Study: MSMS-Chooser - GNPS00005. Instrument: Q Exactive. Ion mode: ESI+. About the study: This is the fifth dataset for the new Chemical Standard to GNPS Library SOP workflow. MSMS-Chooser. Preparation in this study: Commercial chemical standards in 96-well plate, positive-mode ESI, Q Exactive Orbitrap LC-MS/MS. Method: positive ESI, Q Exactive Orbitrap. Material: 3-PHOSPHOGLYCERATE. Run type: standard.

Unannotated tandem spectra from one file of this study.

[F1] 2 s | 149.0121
54.9485 1
55.9351 1
56.9657 3
62.9826 3
65.0394 4
71.9301 1
84.9604 100
91.0550 2
93.0341 2
93.0706 3
102.9708 16
105.9632 3
107.0860 3
111.0445 2
120.9814 4
121.0289 19
121.0651 2
121.1017 2
131.0857 1
138.9912 2

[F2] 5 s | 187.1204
55.9417 3
56.9657 9
59.9946 3
70.0660 13
84.9604 21
98.9848 100
102.9709 4
114.0613 3
120.1329 4
132.0739 4
136.1585 4
140.9949 83
160.9860 4
173.0204 4
175.0016 49
176.9812 16
177.0437 6
187.1209 37

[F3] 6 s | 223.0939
79.9371 4
84.9603 9
102.9520 5
113.1096 5
120.8444 5
126.1280 7
133.1013 5
165.0884 5
223.0944 100

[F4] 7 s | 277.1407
54.0503 2
139.1105 3
149.8242 3
156.1413 3
235.1699 4
262.9286 12
277.1414 100

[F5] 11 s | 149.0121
56.9656 3
62.9825 2
65.0394 2
84.9604 100
93.0342 1
93.0705 2
102.9709 16
105.9353 1
105.9635 3
107.0861 2
120.9811 5
121.0288 12
121.1018 2
136.9577 1

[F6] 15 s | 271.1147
71.0863 24
84.9603 39
123.0420 51
125.0210 25
142.1398 25
186.2217 50
197.0790 61
223.7836 21
260.9330 26
271.1155 100

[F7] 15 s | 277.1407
64.0633 3
153.0681 3
204.2436 3
219.0994 8
221.1177 4
228.1867 3
235.1685 5
262.9291 14
277.1413 100

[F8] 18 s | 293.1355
88.9107 4
110.9985 4
117.8702 4
185.8021 4
233.1147 9
235.0942 7
235.1302 6
245.1048 4
252.9536 4
275.1261 7
293.1362 100

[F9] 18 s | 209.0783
55.0749 2
79.0052 2
84.9603 3
86.0972 3
104.0359 2
107.0861 3
121.0626 5
149.0602 3
151.0760 4
153.0913 3
191.0680 4
209.0788 100
